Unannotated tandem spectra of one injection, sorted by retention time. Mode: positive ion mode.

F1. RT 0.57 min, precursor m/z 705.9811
644.008 999
705.985 950
602.021 192
645.012 135
657.980 116
614.756 114
330.232 111
603.040 111
291.972 108
518.001 97
624.118 97
646.024 97
331.869 92
635.986 92
86.098 87
292.021 81
298.009 79
306.910 76
557.381 76
372.990 73
585.930 70
684.966 70
393.988 68
604.022 68
415.905 60
584.485 60
533.955 57
646.130 57

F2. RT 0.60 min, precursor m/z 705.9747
705.983 999
644.005 807
602.027 310
455.981 124
619.293 118
436.441 115
549.882 115
595.309 89
613.174 83
669.654 83
684.991 80
248.979 77
581.964 73
583.023 73
622.029 73
685.994 73
538.007 70
662.031 67
360.923 64
390.814 64
532.697 64
686.997 64
194.968 61
435.971 61
457.990 61
646.027 61
677.991 61
243.900 57

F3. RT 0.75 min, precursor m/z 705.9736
644.011 999
645.028 259
644.997 192
602.014 188
604.042 124
497.987 101
603.040 98
252.933 94
350.802 91
123.997 84
519.996 81
661.996 81
300.903 77
405.317 74
584.987 74
229.924 71
599.778 71
646.008 71
203.989 67
306.941 67
341.116 67
415.970 67
644.072 67
270.924 64
274.938 64
330.950 64
394.959 64
555.950 64

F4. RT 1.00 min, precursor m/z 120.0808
120.079 999
103.053 115
115.012 49
78.983 41
91.052 36
96.996 31

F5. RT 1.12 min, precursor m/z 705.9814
644.016 999
705.982 690
602.021 302
685.975 212
267.942 135
603.911 125
616.376 121
311.947 118
453.931 111
595.988 111
120.003 104
581.941 104
370.947 97
374.034 87
582.037 87
640.995 83
677.992 83
314.877 80
339.155 80
387.034 80
639.960 80
329.959 76
582.896 76
247.926 73
333.942 73
421.914 73
493.923 73
582.587 73

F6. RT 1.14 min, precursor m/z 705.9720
705.977 999
644.009 591
582.019 211
645.026 104
591.978 89
390.910 87
322.918 85
475.311 77
603.232 77
391.987 75
493.516 75
86.097 72
602.031 72
80.951 70
603.027 70
300.933 67
483.071 65
542.002 65
644.862 65
643.038 57
643.953 57
86.901 52
617.955 52
497.322 50
497.951 50
331.001 47
621.981 47
646.016 47

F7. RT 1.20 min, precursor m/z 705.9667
644.009 999
518.009 172
685.983 135
645.009 123
582.012 117
678.014 73
657.981 68
618.765 66
646.747 64
373.956 62
91.969 60
191.061 60
595.749 60
602.016 60
189.986 55
637.995 53
657.938 53
212.915 51
289.925 51
378.817 51
252.935 49
425.934 49
697.801 49
622.030 46
677.961 46
516.858 44
604.000 44
643.868 44

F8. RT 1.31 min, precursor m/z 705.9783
705.980 999
644.018 598
602.027 333
685.976 176
645.017 151
85.081 122
518.003 97
643.952 83
582.009 77
560.514 74
622.017 74
637.981 74
392.974 68
86.096 65
311.947 65
398.166 65
562.015 65
304.835 63
666.015 60
333.718 57
370.879 57
470.964 57
473.328 57
622.741 57
500.748 54
627.528 51
703.992 46

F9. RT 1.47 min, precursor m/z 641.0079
641.002 999
602.023 578
616.352 241
227.925 213
543.019 180
308.946 157
169.951 152
420.882 146
457.977 140
353.962 129
455.921 129
571.088 129
500.883 118
533.730 118
244.924 112
438.846 112
390.783 107
498.997 107
533.257 107
637.996 107
229.926 101
526.218 101
534.849 101
373.963 95
382.999 90
542.002 90
622.701 90

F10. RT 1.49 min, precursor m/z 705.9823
644.008 999
705.985 738
602.019 357
86.096 137
569.003 119
244.927 104
391.946 104
562.989 101
685.967 98
409.915 95
420.851 95
442.957 95
611.845 92
352.946 89
581.990 86
249.971 83
538.099 80
514.036 77
619.149 77
645.008 77
613.081 74
698.729 74
447.902 71
307.924 68
597.964 68
220.931 65
598.920 65
610.034 65

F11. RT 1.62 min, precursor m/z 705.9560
644.012 999
645.023 175
602.012 159
622.023 120
287.080 106
603.023 103
266.938 100
348.954 81
610.048 75
86.094 70
329.942 70
611.860 70
685.966 67
626.078 64
230.837 61
426.849 61
416.023 58
596.666 58
228.908 56
355.992 56
582.020 56
316.932 50
374.969 50
401.977 50
626.978 50
653.866 50
683.997 50
571.935 47

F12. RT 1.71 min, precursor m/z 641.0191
602.025 999
518.011 749
337.224 589
540.002 571
602.998 571
610.665 500
494.804 446
318.954 393
545.083 393
246.918 375
475.983 375
476.856 375
521.309 375
117.071 357
254.928 357
583.282 339
498.001 303
372.939 285

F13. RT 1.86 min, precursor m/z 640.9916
602.015 999
455.984 736
322.866 500
401.992 486
617.972 420
603.021 408
383.076 381
618.718 381
286.156 368
245.105 355
210.014 342
391.802 329
593.698 329
204.971 316
248.917 302
370.942 302
582.021 302
311.954 276
513.174 276
300.989 263
623.024 263
270.937 250
215.963 237
274.936 237
602.164 237
335.804 224
363.182 224
633.185 210

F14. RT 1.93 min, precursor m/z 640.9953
641.000 999
602.020 773
617.952 281
571.484 273
360.032 265
229.981 211
190.920 203
410.865 195
293.887 187
335.189 187
510.787 180
395.905 172
603.030 172
371.954 164
332.944 156
455.259 156
517.989 156
537.984 156
561.117 156
596.168 156
138.988 140
366.206 133

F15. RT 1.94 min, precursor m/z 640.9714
603.022 999
637.988 763
143.083 690
602.024 690
342.206 654
455.990 618
541.015 563
501.988 545
333.256 527
582.022 509
270.916 490
228.876 454
619.956 454
538.004 436
459.991 418
540.015 418
185.947 399
511.731 399
306.940 381
590.813 381
376.940 363
390.995 345
595.045 345
599.949 345
287.946 327
544.941 327
391.978 309
415.976 309

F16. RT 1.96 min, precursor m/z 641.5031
602.027 999
603.025 809
537.909 551
606.951 500
612.878 448
232.918 431
515.891 413
622.028 413
245.931 396
207.953 379
611.988 379
227.963 362
539.984 362
540.020 344
581.996 344
334.956 327
409.034 327
125.990 293
230.831 293
371.970 293
454.988 293
107.032 276

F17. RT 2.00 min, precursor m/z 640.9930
641.001 999
602.021 702
540.019 242
308.244 218
244.923 200
283.889 194
164.961 188
286.945 182
450.887 170
330.028 164
626.277 164
501.962 145
519.989 145
229.921 133
349.006 133
432.901 133
603.015 133
614.777 133
540.190 121
558.013 115
597.979 115
617.945 115
561.997 109
121.021 103
619.953 103

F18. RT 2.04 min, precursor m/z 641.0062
641.007 999
602.030 563
491.125 289
393.967 281
540.011 274
310.963 260
600.383 246
167.938 218
474.988 183
352.022 176
491.970 176
316.933 169
182.118 148
524.041 148
199.070 141
334.872 141
617.879 141
376.718 134
546.739 134
415.378 127
591.906 127
602.994 127
506.737 120

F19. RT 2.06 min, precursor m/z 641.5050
602.020 999
630.987 248
536.392 240
641.509 233
601.016 225
514.454 210
313.023 203
603.025 203
597.957 188
332.930 180
391.809 173
247.952 150
287.947 150
414.957 150
429.911 150
416.991 143
521.960 143
187.957 128
289.944 120
506.797 120

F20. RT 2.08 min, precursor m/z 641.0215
602.025 999
421.812 239
167.941 231
518.021 231
537.997 209
603.939 209
286.946 201
482.722 186
596.244 186
398.984 179
188.028 172
290.935 172
466.875 172
523.072 172
620.063 172
626.195 172
354.851 164
447.923 164
518.000 164
633.370 164
481.978 157
522.789 157
280.989 149
351.962 149
360.235 149
579.706 149
621.185 149
435.984 142

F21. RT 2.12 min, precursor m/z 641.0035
641.005 999
602.052 296
602.011 155
602.998 143
435.981 119
247.925 107
582.023 104
604.045 97
349.012 87
542.017 85
332.013 73
574.788 73
619.924 70
357.237 68
435.810 65
562.017 65
242.921 63
456.008 63
309.949 58
457.984 58
622.012 58
448.932 53
393.982 51
411.982 51
638.988 51
204.972 49
286.809 49
340.940 49

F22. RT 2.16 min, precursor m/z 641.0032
641.003 999
602.024 421
500.882 170
348.867 162
517.534 162
304.000 150
403.197 146
452.428 138
280.026 125
333.049 121
577.746 109
348.950 105
136.088 101
228.972 101
307.955 101
517.900 101
561.993 101
582.044 101
502.000 97
521.990 97
247.131 89
532.822 89
542.006 89
415.735 85
520.982 85
246.927 77
576.891 77
599.957 77

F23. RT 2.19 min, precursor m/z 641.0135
602.027 999
322.854 661
540.360 630
622.023 522
359.909 415
578.750 415
311.943 399
550.053 399
497.261 384
207.954 369
253.044 369
562.018 353
579.045 353
578.558 338
229.922 323
448.919 323
479.985 307
484.183 307
125.992 292
395.115 292
525.785 292
515.857 277
603.064 277
252.926 261
603.020 261
617.940 261
435.991 246
632.511 246

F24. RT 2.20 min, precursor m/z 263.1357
261.129 999
263.139 261
239.029 73
221.017 60
214.939 58
82.073 52
259.031 48
261.095 48
225.099 44
156.066 38

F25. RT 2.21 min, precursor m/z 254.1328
239.149 999
89.059 901
133.085 447
207.119 308
177.114 217
131.070 114
202.988 87
103.034 84
119.119 82
121.085 82
191.090 80
198.118 80
223.049 80
254.131 73
174.984 66
201.923 64
235.115 62
183.920 57
195.097 57
216.944 55
137.061 52
208.125 52
239.110 52
151.092 50
206.099 50
221.132 36

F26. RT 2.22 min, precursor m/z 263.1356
261.131 999
263.138 301
246.872 46
222.952 39

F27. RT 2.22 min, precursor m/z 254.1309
239.150 999
103.038 387
133.088 341
89.061 330
121.084 299
147.065 225
207.121 213
177.110 140
151.096 128
211.925 91
226.902 85
87.044 74
91.066 71
231.932 68
203.933 65
131.070 63
250.930 63
251.000 60
89.043 57
145.048 54
163.103 54
243.902 54
122.087 51
172.948 48

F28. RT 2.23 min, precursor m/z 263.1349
261.130 999
263.135 490
261.091 60
184.979 47
108.883 44
193.048 39
159.088 36
161.093 31
141.024 30

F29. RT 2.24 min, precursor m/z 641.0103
641.006 999
602.028 327
582.012 138
629.572 113
541.998 99
529.280 93
398.792 90
434.980 90
384.894 87
431.521 87
568.978 85
584.373 85
168.996 82
371.967 82
291.937 79
508.592 73
127.993 71
233.003 71
530.961 71
621.998 71
281.069 68
447.869 68
267.988 65
334.942 65
617.723 65
477.984 62
562.010 62
603.069 62

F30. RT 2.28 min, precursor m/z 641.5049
602.020 999
326.860 427
517.975 427
529.029 402
501.007 390
331.963 366
343.968 366
479.000 366
365.896 341
562.001 341
622.003 329
288.916 317
453.921 317
600.924 317
232.924 305
330.088 305
537.286 292
200.915 280
300.787 268
476.909 268
601.965 268
337.116 256
542.000 256
551.234 256
413.144 244
299.821 219
322.977 219
463.179 219

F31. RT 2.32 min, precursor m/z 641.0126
641.007 999
602.019 365
359.870 102
288.944 88
560.818 88
191.960 74
374.972 74
606.081 71
133.053 65
133.084 65
145.048 65
587.052 65
548.906 62
582.006 62
269.935 59
339.112 59
617.981 59
615.972 57
236.069 54
279.156 54
453.997 54
540.014 54
584.875 54
599.947 54
621.956 54
229.042 51
519.996 51
635.969 51

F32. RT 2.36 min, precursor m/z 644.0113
644.010 999
641.001 381
602.028 136
602.167 52
641.496 52
162.920 43
198.166 42
450.654 41
539.815 38
295.290 35
376.952 35
456.976 35
502.005 35
639.988 35
254.909 34
616.084 31
253.805 28
318.099 28
461.042 28
372.964 27
187.954 26
641.260 26
465.165 24
562.822 24
594.889 24
630.077 24
286.940 23
312.809 23

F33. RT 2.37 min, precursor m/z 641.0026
602.025 999
640.996 736
331.950 324
518.027 209
521.997 209
399.029 176
248.975 170
328.011 165
560.706 165
517.995 159
244.926 148
436.049 148
587.770 143
453.981 132
490.946 126
495.232 126
168.001 121
455.989 121
312.843 115
414.955 115
433.983 115
519.997 115
603.008 115
215.023 110
311.948 110
623.717 110
290.932 104
463.048 104

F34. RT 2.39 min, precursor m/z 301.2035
283.175 999
89.059 379
133.087 245
177.109 157
284.179 143
285.180 40
221.136 32

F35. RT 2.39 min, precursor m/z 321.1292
319.137 999
321.132 168
86.087 56
261.123 48
172.137 41
277.112 35
195.055 33
243.116 33
275.107 33
285.091 33
319.088 33

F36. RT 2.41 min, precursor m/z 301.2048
283.176 999
133.086 237
89.059 228
177.112 160
284.177 150

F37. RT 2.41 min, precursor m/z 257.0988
257.100 999
239.154 209
195.122 151
181.025 106
111.043 94
214.901 91
107.052 85
234.797 54
125.091 51

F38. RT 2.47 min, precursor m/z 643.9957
602.023 999
640.999 662
641.512 242
578.741 237
181.094 230
252.100 201
382.893 183
402.088 183
307.894 177
149.951 171
254.921 154
419.966 154
423.509 154
583.017 154
607.999 154
501.134 142
311.949 136
483.038 136
244.937 130
332.929 130
247.121 124
280.964 124
504.120 124
581.983 124
167.017 118
329.964 118
375.071 118
497.991 118

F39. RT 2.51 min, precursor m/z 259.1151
259.116 999
234.953 77
223.075 67
257.248 60
175.121 53
233.047 43
237.961 43

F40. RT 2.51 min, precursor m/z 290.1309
264.198 999
205.126 931
205.996 704
194.901 613
272.132 590
227.197 567
234.063 567
124.088 454
280.925 454
287.151 408

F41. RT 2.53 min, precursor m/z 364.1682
364.168 999
246.907 333
272.932 297
299.045 288
345.945 288
231.084 279
362.099 279
333.885 252
335.848 243
314.888 216
267.982 207
189.998 189
265.032 189
332.083 189
360.378 189
143.973 180
258.988 180
275.117 180
319.137 180
343.052 180
283.264 171
316.899 171
358.888 171

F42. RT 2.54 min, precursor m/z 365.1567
363.163 999
365.157 914
342.113 75
135.107 47
225.145 43
363.097 42
124.969 37
277.086 35
282.186 35
139.979 34
161.009 34
355.226 34
134.997 33
179.003 33

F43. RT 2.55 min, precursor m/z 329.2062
133.086 999
89.059 870
327.202 730
177.111 387
90.063 82
221.140 80
134.089 69
283.174 69
239.150 39
222.146 31

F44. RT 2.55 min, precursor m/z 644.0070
644.008 999
640.996 506
602.025 405
383.966 110
492.370 91
134.110 88
393.142 81
482.995 81
617.961 79
247.938 71
458.991 71
248.003 69
267.937 69
351.978 66
382.961 64
582.017 64
476.806 61
269.945 59
228.993 56
271.965 56
540.018 54
586.024 54
307.025 52
440.940 52
576.178 52
381.113 49
456.002 49
524.844 49

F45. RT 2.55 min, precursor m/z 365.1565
363.162 999
365.157 241
305.155 75

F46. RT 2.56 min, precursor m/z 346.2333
327.200 999
133.086 434
89.060 363
328.203 194
177.112 164
134.089 69
344.229 64
329.217 55
239.149 49
283.174 38
221.140 36

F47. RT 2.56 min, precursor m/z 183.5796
161.064 999
159.968 500
126.044 391
148.053 355
141.960 289
117.043 283
130.052 283
177.979 283
97.967 241
119.001 174
115.977 163
162.063 144
171.031 132
113.964 114
118.876 108

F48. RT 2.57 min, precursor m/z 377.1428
377.141 999
100.077 105
116.000 82
131.000 77
359.350 77
261.136 72
127.993 67
170.079 64
351.890 64
375.143 59
274.924 54
319.128 54
157.931 51
291.118 51
207.059 49
247.916 49
331.218 49
334.914 49
355.196 49
357.181 49
239.142 46
277.100 46
303.132 44

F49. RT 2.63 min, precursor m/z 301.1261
301.125 999
274.885 93
125.002 87
84.081 82
107.074 79
289.944 68
190.961 65
231.047 57
287.001 54
222.113 52
266.193 52
299.113 46
214.874 44
230.897 44
275.950 44

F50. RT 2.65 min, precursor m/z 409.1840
407.188 999
409.181 466
369.952 78
338.167 58
407.252 49
84.047 47
335.212 45
358.232 45
399.003 42
319.957 41
380.879 41
365.153 39
363.156 37
307.890 36
351.074 36
407.132 34
342.967 31
389.017 31

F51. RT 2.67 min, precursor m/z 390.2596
371.228 999
133.086 422
89.059 384
177.112 231
372.230 192
388.252 129
221.140 51
373.234 50
283.175 39
178.115 37

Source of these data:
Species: Homo sapiens
MS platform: maXis impact HD
Study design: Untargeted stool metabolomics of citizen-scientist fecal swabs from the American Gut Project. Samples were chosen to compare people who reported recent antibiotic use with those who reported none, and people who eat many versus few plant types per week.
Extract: 90% ethanol-water
Material: stool (fecal swab)
Method: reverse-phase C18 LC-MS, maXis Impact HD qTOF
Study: American Gut Phase 1 - Metabolomics
MassIVE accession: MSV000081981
